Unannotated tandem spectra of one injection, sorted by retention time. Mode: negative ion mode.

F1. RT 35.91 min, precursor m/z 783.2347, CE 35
strong [over 50%]	457.2455
medium [15 to 50%]	739.3082
weak [up to 15%]	738.4101

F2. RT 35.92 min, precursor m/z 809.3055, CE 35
strong [over 50%]	483.3112
medium [15 to 50%]	325.0861 484.3917
weak [up to 15%]	326.1075

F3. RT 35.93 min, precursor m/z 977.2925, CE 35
strong [over 50%]	493.2068 801.4009 946.0560 959.5793
medium [15 to 50%]	779.4713 829.7298 896.9801 923.3192 933.6228 947.6599

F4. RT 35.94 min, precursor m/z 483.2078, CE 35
strong [over 50%]	307.3099 423.2249 465.3729
medium [15 to 50%]	160.9472 174.9901 437.3579 447.3170
weak [up to 15%]	156.9828 365.3041 403.2774

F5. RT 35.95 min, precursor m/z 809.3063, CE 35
strong [over 50%]	483.3987
medium [15 to 50%]	325.0786 484.4490
weak [up to 15%]	351.3781 792.5457

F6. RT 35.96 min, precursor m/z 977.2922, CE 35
strong [over 50%]	483.7455 493.5405 841.2354 946.0505
medium [15 to 50%]	457.4634 513.9018 514.8200 840.1800 845.6219 853.3271

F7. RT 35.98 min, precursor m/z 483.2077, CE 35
strong [over 50%]	307.2015 423.3356 465.2612
medium [15 to 50%]	156.9883 160.9803 174.9689 365.1190 403.3684 421.2890 447.1993

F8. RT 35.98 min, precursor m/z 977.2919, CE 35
strong [over 50%]	651.3459 945.9929
medium [15 to 50%]	339.0852 411.1599 632.9077 668.6812 897.2537 932.2828 933.5327 958.7265

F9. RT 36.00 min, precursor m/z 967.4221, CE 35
strong [over 50%]	483.2345
weak [up to 15%]	481.2550 507.3644 508.4048 640.3140 657.3293

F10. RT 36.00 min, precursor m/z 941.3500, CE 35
strong [over 50%]	483.3817
medium [15 to 50%]	457.2952
weak [up to 15%]	615.4651

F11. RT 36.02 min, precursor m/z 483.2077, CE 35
strong [over 50%]	307.3145 423.2552 465.4090
medium [15 to 50%]	156.9745 160.9043 175.0843 403.3454 437.2823 447.2966
weak [up to 15%]	347.3293

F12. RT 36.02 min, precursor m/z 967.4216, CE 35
strong [over 50%]	483.2919
weak [up to 15%]	481.1284 508.2679

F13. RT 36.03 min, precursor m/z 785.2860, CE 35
strong [over 50%]	325.1940
medium [15 to 50%]	459.3303
weak [up to 15%]	458.3349

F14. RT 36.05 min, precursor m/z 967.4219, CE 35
strong [over 50%]	483.2471
weak [up to 15%]	507.4817 640.3045 641.1219 658.2585

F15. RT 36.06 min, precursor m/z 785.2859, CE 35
strong [over 50%]	325.0957
medium [15 to 50%]	459.2143
weak [up to 15%]	458.1078

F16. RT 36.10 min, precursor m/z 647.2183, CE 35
strong [over 50%]	300.9795 353.1046 629.5123
medium [15 to 50%]	426.4445 527.2787 530.3250 601.1778 611.4781
weak [up to 15%]	417.3488 475.1850

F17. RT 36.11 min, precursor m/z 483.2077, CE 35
strong [over 50%]	307.2199 423.3611 465.2924
medium [15 to 50%]	157.0787 160.9905 174.9913 308.1826 403.3206 424.4192
weak [up to 15%]	466.2649

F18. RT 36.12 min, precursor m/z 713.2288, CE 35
strong [over 50%]	387.2578
medium [15 to 50%]	325.0765
weak [up to 15%]	549.0622

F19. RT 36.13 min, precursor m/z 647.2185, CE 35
strong [over 50%]	314.9960 353.1327 629.3356
medium [15 to 50%]	298.7211 457.2017 489.3677 558.2446 628.4702
weak [up to 15%]	531.6972

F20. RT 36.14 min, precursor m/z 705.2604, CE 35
strong [over 50%]	379.1360
medium [15 to 50%]	377.1382 541.2495
weak [up to 15%]	232.7692 318.8052 376.0309 543.2053

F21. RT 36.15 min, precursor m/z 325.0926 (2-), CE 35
strong [over 50%]	162.9979
weak [up to 15%]	118.9548

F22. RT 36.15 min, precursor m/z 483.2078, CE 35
strong [over 50%]	307.1790 423.2638 465.2657
medium [15 to 50%]	156.8764 161.0034 175.0483 424.3323 466.3864
weak [up to 15%]	308.2972 447.3264

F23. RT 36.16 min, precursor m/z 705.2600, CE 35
strong [over 50%]	379.0237 541.1979
medium [15 to 50%]	376.1336 542.1027
weak [up to 15%]	244.9305 341.2130 377.3699 540.1939 543.0535 687.5862

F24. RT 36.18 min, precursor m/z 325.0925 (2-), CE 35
strong [over 50%]	163.0088
weak [up to 15%]	119.0554

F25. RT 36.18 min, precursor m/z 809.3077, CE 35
strong [over 50%]	483.2682
medium [15 to 50%]	325.1643 481.2377 482.4073 791.3295
weak [up to 15%]	287.0796 453.2180 527.3018 645.3921 765.2234

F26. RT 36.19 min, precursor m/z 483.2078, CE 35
strong [over 50%]	174.9799 307.2538 423.1890 465.2523
medium [15 to 50%]	160.9693 308.2838 403.4207 421.2765 424.3719 466.3463

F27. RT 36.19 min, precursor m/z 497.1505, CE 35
strong [over 50%]	453.3343
weak [up to 15%]	173.0732 335.1674

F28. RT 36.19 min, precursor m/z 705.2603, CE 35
strong [over 50%]	379.1496 541.2299
medium [15 to 50%]	376.1051 377.1391 540.1964
weak [up to 15%]	325.2719 461.2233 543.0696 605.5916 643.4718

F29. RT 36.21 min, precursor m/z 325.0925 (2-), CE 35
strong [over 50%]	162.9960
weak [up to 15%]	119.0706

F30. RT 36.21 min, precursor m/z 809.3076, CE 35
strong [over 50%]	483.4058
medium [15 to 50%]	325.2068 482.2337 645.4987 765.4705
weak [up to 15%]	287.1920 457.1899 481.3450 764.1703 791.5570

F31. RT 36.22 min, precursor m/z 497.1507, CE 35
strong [over 50%]	453.2367
medium [15 to 50%]	335.2321
weak [up to 15%]	173.1335

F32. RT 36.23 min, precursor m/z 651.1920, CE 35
strong [over 50%]	325.1269

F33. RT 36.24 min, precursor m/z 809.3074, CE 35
strong [over 50%]	483.4326
medium [15 to 50%]	325.0722 481.3115 482.3029 791.5070
weak [up to 15%]	255.1285 351.1852 457.4122 603.4977 765.4378

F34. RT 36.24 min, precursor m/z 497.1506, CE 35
strong [over 50%]	453.3273
medium [15 to 50%]	335.1761
weak [up to 15%]	173.0412 275.1340

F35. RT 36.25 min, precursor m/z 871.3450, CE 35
strong [over 50%]	483.3456
medium [15 to 50%]	507.3525
weak [up to 15%]	506.4827 537.4519 543.1375 544.3849 708.8746 748.3065 827.3762 853.3218

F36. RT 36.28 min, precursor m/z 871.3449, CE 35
strong [over 50%]	483.3370
weak [up to 15%]	383.4006 507.3690 544.6972 695.2180 820.0389 853.4679

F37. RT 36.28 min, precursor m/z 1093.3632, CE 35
strong [over 50%]	565.1257 758.3915 875.2738 977.7422 1049.7692 1076.3855
medium [15 to 50%]	1026.6249
weak [up to 15%]	793.3401

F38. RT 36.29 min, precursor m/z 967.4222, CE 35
strong [over 50%]	483.3022
medium [15 to 50%]	641.2999
weak [up to 15%]	484.3327 522.2953 773.4092 872.5873 892.5712 902.2781 907.6314 937.4261

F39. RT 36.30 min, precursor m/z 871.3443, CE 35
strong [over 50%]	483.3817
weak [up to 15%]	383.0971 507.2945 545.1102 756.2776

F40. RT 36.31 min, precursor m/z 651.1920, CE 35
strong [over 50%]	325.0589 502.2444 608.5192
medium [15 to 50%]	404.9996 475.0718 501.4130
weak [up to 15%]	257.9938

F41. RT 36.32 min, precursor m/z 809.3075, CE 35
strong [over 50%]	482.9807 484.2904 792.5664
medium [15 to 50%]	256.2776 616.7657 648.6259 723.9879 730.4071 746.5014 779.5673

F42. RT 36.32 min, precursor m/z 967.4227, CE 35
strong [over 50%]	483.3396 484.2010
medium [15 to 50%]	578.3232 641.9427 792.0884 923.3033 950.3884
weak [up to 15%]	564.2028 621.4591 706.3156

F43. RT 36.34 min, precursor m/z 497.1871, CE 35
strong [over 50%]	335.1187 453.2334
medium [15 to 50%]	173.0581 275.1600

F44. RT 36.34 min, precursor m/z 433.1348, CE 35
strong [over 50%]	387.0974
medium [15 to 50%]	178.9224
weak [up to 15%]	161.1320 270.0056 271.0459 344.4038 415.2312

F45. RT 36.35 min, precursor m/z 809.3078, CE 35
strong [over 50%]	483.1818 484.2438 636.6707 724.3376 766.2822
medium [15 to 50%]	440.9747 687.2413 762.4081 765.2929 792.5041

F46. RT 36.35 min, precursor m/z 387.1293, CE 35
strong [over 50%]	160.9954 254.8940
weak [up to 15%]	112.8681 142.9432 163.0893 177.1143 191.0588 225.1106 293.1510

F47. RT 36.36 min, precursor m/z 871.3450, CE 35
strong [over 50%]	483.2470
medium [15 to 50%]	786.3851
weak [up to 15%]	545.1471 545.8997 550.2156 563.3776 659.5778 828.4161 838.3345 853.8167

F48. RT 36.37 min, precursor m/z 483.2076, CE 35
strong [over 50%]	307.2934 423.2735 437.2847 465.3569
medium [15 to 50%]	156.8840 160.9305 174.9174 289.2101 337.1446 365.2510

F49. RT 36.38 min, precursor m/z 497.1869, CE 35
strong [over 50%]	335.1362 453.2200
medium [15 to 50%]	173.1583 275.1052
weak [up to 15%]	245.0983

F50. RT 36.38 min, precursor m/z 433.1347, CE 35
strong [over 50%]	387.1469
weak [up to 15%]	178.9833 415.2636

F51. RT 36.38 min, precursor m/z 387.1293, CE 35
strong [over 50%]	160.9921
medium [15 to 50%]	254.9936
weak [up to 15%]	113.0284 159.0144 203.0805 293.2286 369.2870

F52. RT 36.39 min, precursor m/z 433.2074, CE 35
strong [over 50%]	387.1849
weak [up to 15%]	179.0548

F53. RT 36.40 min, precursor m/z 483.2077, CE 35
strong [over 50%]	307.1757 423.3679 437.3751 465.3393
medium [15 to 50%]	161.0389 175.0437 365.3140 447.3101
weak [up to 15%]	156.8798 403.3900

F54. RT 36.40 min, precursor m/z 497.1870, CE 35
strong [over 50%]	335.2034 453.2970
medium [15 to 50%]	173.1138 275.1489
weak [up to 15%]	245.1173

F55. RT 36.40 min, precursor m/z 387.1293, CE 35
strong [over 50%]	161.0452
medium [15 to 50%]	255.0468
weak [up to 15%]	113.0073 143.0053 158.8394 162.9795 203.0731 225.1496 293.1605 327.1370

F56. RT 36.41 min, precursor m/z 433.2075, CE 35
strong [over 50%]	387.2425
medium [15 to 50%]	179.0629
weak [up to 15%]	271.0757 415.3605

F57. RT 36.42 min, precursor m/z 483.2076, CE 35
strong [over 50%]	307.2387 423.2002 437.3730
medium [15 to 50%]	174.9805 447.2897 465.4654
weak [up to 15%]	156.9413 160.9910 365.1940 421.3778

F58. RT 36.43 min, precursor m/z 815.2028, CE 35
strong [over 50%]	609.2327
medium [15 to 50%]	284.1183 285.0339 299.1323
weak [up to 15%]	327.1299 591.2256 623.2219 689.1750

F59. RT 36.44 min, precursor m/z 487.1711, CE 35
strong [over 50%]	191.0195 307.2247
medium [15 to 50%]	163.0962 205.0600 325.2574 469.2315
weak [up to 15%]	177.0937 221.0032 443.1690 459.2571

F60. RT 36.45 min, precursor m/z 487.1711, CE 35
strong [over 50%]	191.1034 307.1849
medium [15 to 50%]	205.0529 325.1961 469.2654
weak [up to 15%]	163.1083 177.1256 221.0236 459.2769 468.4819

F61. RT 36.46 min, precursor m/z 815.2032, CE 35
strong [over 50%]	609.2428
medium [15 to 50%]	284.0092 285.1156 299.1252
weak [up to 15%]	327.1118 339.0765 488.3953 591.2169 623.2397 689.1894

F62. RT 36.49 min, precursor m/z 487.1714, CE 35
strong [over 50%]	191.0111 307.1471
medium [15 to 50%]	163.0816 205.0927 325.1291 469.4047
weak [up to 15%]	221.1102 306.3463 459.2478 468.7672

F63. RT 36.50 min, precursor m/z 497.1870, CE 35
strong [over 50%]	335.1013
medium [15 to 50%]	173.0315 275.0740 336.1688
weak [up to 15%]	174.1809 245.0135 276.1490

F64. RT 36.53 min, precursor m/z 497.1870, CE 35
strong [over 50%]	335.1215
medium [15 to 50%]	173.0622 275.1517 336.1575 454.2991
weak [up to 15%]	174.1161 245.0201 276.1743

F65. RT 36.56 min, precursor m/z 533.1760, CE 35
strong [over 50%]	301.2010 415.1539 489.3148 515.3375
medium [15 to 50%]	167.9439 433.2416
weak [up to 15%]	239.1107 283.0474 371.1440 429.2125

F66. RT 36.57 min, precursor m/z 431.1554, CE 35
strong [over 50%]	137.0024 413.1803
medium [15 to 50%]	139.1005 179.0654 286.9931 313.3252 315.1461 371.1959 387.4025
weak [up to 15%]	399.4926

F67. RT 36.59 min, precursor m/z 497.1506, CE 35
strong [over 50%]	335.1259 453.2843
medium [15 to 50%]	173.0506 275.1563
weak [up to 15%]	244.9725

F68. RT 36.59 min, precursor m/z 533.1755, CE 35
strong [over 50%]	301.0826 415.1678 489.2800 515.3109
medium [15 to 50%]	168.0508
weak [up to 15%]	239.1606 283.1064 371.1169 429.3120 433.2380

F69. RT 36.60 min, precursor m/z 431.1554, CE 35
strong [over 50%]	137.0380 387.1398
medium [15 to 50%]	277.0605 333.1762 413.2532
weak [up to 15%]	297.3071 315.3887 369.3722 370.9951 412.3910

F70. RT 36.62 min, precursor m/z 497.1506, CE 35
strong [over 50%]	335.1280 453.2292
medium [15 to 50%]	173.0543 275.2014
weak [up to 15%]	244.9679

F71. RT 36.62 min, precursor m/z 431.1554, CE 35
strong [over 50%]	137.0721 387.2892
medium [15 to 50%]	149.0179 269.2276 293.1976 299.0615 333.0855 371.1671 391.1968 413.4612

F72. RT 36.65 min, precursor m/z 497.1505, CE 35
strong [over 50%]	335.2142
medium [15 to 50%]	173.0125 275.1686 453.2225
weak [up to 15%]	244.9432 461.2967

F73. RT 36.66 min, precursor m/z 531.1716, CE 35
strong [over 50%]	487.0854
medium [15 to 50%]	513.1877
weak [up to 15%]	413.2589 431.3773 473.2318

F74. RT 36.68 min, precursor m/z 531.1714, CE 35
strong [over 50%]	487.1179
weak [up to 15%]	387.0892 413.1387 431.1335 473.1671 485.1511 513.1650

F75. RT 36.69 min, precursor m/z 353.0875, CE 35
strong [over 50%]	191.0331
weak [up to 15%]	179.0134

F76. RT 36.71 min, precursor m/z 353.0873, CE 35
strong [over 50%]	191.0039
weak [up to 15%]	179.1171

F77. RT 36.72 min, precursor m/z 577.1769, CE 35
strong [over 50%]	531.2693 567.5477
medium [15 to 50%]	219.0793 225.0529 393.1766 445.3788 471.3489 535.5585 557.9766 559.3352

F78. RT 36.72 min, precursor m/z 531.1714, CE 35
strong [over 50%]	487.2072
weak [up to 15%]	413.2091 431.2170 473.1265 513.1623

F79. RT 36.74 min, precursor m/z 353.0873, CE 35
strong [over 50%]	191.0033

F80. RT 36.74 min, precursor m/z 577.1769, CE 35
strong [over 50%]	319.3511 363.2643 393.2770 415.0461 517.4755 531.1107
medium [15 to 50%]	328.2512 385.2297 509.7030 559.2228

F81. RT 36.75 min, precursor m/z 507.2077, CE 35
strong [over 50%]	461.3163 462.3853
weak [up to 15%]	160.9518 427.2932 447.1718 489.1868

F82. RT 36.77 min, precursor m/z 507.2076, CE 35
strong [over 50%]	462.2508
medium [15 to 50%]	461.2870 489.4779 490.3330
weak [up to 15%]	447.2305 448.1482 464.2139

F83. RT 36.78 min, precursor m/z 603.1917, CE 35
strong [over 50%]	431.1973
medium [15 to 50%]	585.3499
weak [up to 15%]	413.1670 465.3356

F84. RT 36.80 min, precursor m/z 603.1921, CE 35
strong [over 50%]	431.1645
medium [15 to 50%]	585.3442
weak [up to 15%]	413.2901 465.1876

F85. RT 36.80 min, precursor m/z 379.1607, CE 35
strong [over 50%]	127.0500 361.2321
medium [15 to 50%]	170.9744 247.1645
weak [up to 15%]	110.9805 207.0215

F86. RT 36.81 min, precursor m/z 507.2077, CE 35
strong [over 50%]	461.3375 462.3847
weak [up to 15%]	489.3317

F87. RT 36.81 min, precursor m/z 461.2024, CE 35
strong [over 50%]	293.1118
medium [15 to 50%]	233.0814
weak [up to 15%]	148.8688 191.0174 415.3667 443.3674

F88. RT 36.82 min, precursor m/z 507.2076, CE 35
strong [over 50%]	461.2537

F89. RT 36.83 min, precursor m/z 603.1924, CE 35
strong [over 50%]	431.1591
weak [up to 15%]	413.2560 585.2130

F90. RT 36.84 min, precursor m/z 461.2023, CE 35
strong [over 50%]	293.1172
medium [15 to 50%]	233.0587
weak [up to 15%]	148.9276 190.9544 415.3692 443.1613

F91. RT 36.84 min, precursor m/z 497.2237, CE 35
strong [over 50%]	335.1653
medium [15 to 50%]	173.0760 275.0818 289.1562 321.2537 437.3562 453.3273 461.3086 479.3709
weak [up to 15%]	379.3114

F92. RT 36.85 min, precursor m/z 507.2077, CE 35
strong [over 50%]	461.2815

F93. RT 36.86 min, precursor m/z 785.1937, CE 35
strong [over 50%]	609.2254
medium [15 to 50%]	284.0726 285.1581 299.0563 327.1890
weak [up to 15%]	357.1046 591.2846 659.3170 767.2950

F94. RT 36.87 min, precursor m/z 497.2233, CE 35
strong [over 50%]	335.1982 461.1811
medium [15 to 50%]	173.0617 275.0898 289.2125 321.3118 437.2287 479.2681
weak [up to 15%]	160.9672 175.0578

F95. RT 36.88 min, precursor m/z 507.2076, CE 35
strong [over 50%]	461.2836

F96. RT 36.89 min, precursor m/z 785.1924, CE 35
strong [over 50%]	609.3305
medium [15 to 50%]	284.0847 285.0905 299.1741 327.1940
weak [up to 15%]	267.0780 339.1727 357.0357 591.2977 659.3223

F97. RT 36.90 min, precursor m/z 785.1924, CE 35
strong [over 50%]	609.2432
medium [15 to 50%]	284.0565 285.0748 299.1266 327.0677 610.2121
weak [up to 15%]	300.1808 328.0729 357.1501 659.3895

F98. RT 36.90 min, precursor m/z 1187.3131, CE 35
strong [over 50%]	839.0453 1138.8647 1166.2036 1166.8833
medium [15 to 50%]	1048.9796
weak [up to 15%]	1031.7152

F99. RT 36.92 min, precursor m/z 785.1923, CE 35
strong [over 50%]	609.3161
medium [15 to 50%]	284.1319 285.1417 299.1013 327.1388
weak [up to 15%]	357.0748 591.2975 659.1854

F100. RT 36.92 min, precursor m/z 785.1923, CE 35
strong [over 50%]	609.2433
medium [15 to 50%]	284.1032 285.0495 299.1501 327.0963 610.2199
weak [up to 15%]	286.1589 339.1465 357.1891 659.2421

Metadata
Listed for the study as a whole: Petroselinum crispum, blank sample
MS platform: LTQ-FT (Thermo Fisher Scientific)
This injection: tissue: shoot; treatment: cultivation shelf grown, 15N labeled; cultivar: Paramount; organism: Petroselinum crispum
Data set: LC-MS analysis of parsley
Repository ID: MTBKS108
